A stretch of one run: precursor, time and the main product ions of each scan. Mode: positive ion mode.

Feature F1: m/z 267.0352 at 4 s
m/z	int
69.0194	9
73.0475	57
89.9113	7
91.0578	100
98.1172	7
181.1029	8
229.0012	27
252.9838	18
254.9623	9
265.0211	13
267.0331	12

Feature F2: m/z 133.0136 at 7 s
m/z	int
88.0220	100
105.0703	15

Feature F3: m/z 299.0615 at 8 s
m/z	int
73.0475	12
75.0442	5
91.0578	27
93.0549	8
95.0831	4
221.1466	8
267.0186	7
267.9989	6
268.9971	37
283.0506	13
285.0282	100
299.0605	8

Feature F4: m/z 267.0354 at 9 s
m/z	int
55.9205	6
73.0474	46
91.0578	100
105.8702	6
227.0227	9
229.0005	17
252.9830	19
265.0188	12
267.0344	17

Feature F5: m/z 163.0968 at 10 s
m/z	int
73.0474	36
75.0265	4
91.0578	100
93.0370	8
105.0701	5
121.0647	6
123.0803	6
135.0802	7
149.0450	10

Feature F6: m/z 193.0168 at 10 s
m/z	int
102.0814	62
167.0560	100

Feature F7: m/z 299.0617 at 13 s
m/z	int
54.9777	13
73.0472	19
85.9449	15
91.0576	23
204.8907	14
268.9990	29
283.0271	21
285.0285	100
299.0611	92

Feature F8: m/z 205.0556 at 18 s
m/z	int
77.0087	2
129.0396	15
133.0342	2
145.0341	4
147.0502	38
149.0114	2
159.0501	2
177.0607	48
195.0713	9
205.0556	100

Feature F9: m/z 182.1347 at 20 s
m/z	int
80.9455	4
116.9665	18
130.9818	22
140.0877	13
144.9973	16
154.0724	23
156.9976	7
159.0131	100
175.0078	4
176.9245	5
182.1346	31

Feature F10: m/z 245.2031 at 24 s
m/z	int
142.1033	11
182.1346	23
200.1452	100

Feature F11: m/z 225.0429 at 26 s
m/z	int
58.0654	5
200.1229	4
222.1337	13
225.0422	100

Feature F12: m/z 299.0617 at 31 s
m/z	int
94.0796	6
104.9698	6
136.0621	7
137.0649	7
220.7865	7
220.8172	8
268.9979	11
283.0308	19
285.0302	19
299.0616	100

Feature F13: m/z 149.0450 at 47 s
m/z	int
73.0474	41
75.0268	27
91.0578	100
93.0369	50
98.9854	11
121.0283	30
149.0449	62

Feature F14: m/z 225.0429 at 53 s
m/z	int
207.0340	4
211.0075	3
225.0424	100

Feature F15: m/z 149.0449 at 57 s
m/z	int
73.0472	35
75.0266	24
91.0579	100
93.0370	56
121.0286	20
133.0145	9
149.0450	57

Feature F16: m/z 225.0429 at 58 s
m/z	int
87.0882	3
180.8446	3
225.0426	100

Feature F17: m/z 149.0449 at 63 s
m/z	int
53.9414	15
65.0393	15
68.0471	12
73.0472	52
75.0268	32
91.0577	100
93.0368	52
121.0288	30
149.0454	65

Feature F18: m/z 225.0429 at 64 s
m/z	int
209.0291	4
225.0426	100

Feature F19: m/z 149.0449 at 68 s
m/z	int
62.0874	11
73.0473	34
75.0266	29
89.0004	10
91.0577	100
93.0375	59
115.9706	21
121.0287	62
149.0450	76

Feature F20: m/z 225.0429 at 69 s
m/z	int
55.8531	2
56.3507	3
64.2721	3
64.4518	3
66.5838	3
67.1617	2
69.4342	3
172.3196	3
222.5220	4
225.0424	100

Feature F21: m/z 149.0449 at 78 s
m/z	int
73.0472	56
75.0268	36
78.1070	13
82.8737	14
91.0579	100
93.0370	65
115.9699	32
121.0281	40
149.0445	66

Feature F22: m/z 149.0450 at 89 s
m/z	int
73.0472	45
75.0267	28
91.0579	100
93.0372	55
115.9702	18
121.0285	45
133.8767	12
149.0452	83

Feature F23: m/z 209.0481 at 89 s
m/z	int
123.0232	42
135.0232	100
153.0342	52
161.0387	26
173.0383	37
185.9270	14
203.9382	67

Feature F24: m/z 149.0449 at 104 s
m/z	int
65.0393	15
73.0473	61
75.0266	27
79.9494	14
91.0579	100
93.0368	47
115.9700	20
121.0290	33
149.0444	70

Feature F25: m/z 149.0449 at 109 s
m/z	int
73.0473	39
75.0265	32
91.0580	100
93.0368	44
121.0282	34
135.9872	12
139.8685	14
149.0448	66

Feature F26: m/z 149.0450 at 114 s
m/z	int
73.0473	44
75.0268	33
91.0579	100
93.0368	39
115.9705	23
116.9671	14
121.0293	30
131.0337	16
149.0451	69

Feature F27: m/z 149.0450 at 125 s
m/z	int
73.0474	37
75.0266	18
91.0577	100
93.0374	44
115.9701	17
121.0283	27
132.0221	9
138.9849	13
149.0454	46

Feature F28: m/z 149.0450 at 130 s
m/z	int
73.0473	44
75.0267	28
79.9922	12
91.0579	100
93.0370	48
115.9700	16
121.0288	25
149.0453	71

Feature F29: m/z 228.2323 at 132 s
m/z	int
57.0707	3
58.0661	4
68.8897	3
91.1197	3
142.9814	5
154.9822	13
162.8614	3
166.0015	3
168.9980	4
180.9970	3
199.0084	11
211.0096	4
218.8066	15
228.2327	100

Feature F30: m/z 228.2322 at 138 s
m/z	int
57.0704	4
116.1072	4
154.9813	12
180.9966	4
198.0106	3
199.0079	11
228.2322	100

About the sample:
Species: Synechococcus elongatus
Mass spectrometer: Q Exactive HF
Run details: extract: ethyl acetate, resuspended in 50% methanol; material: cell extract; genotype: cutA knockout; treatment: no protein control
Study: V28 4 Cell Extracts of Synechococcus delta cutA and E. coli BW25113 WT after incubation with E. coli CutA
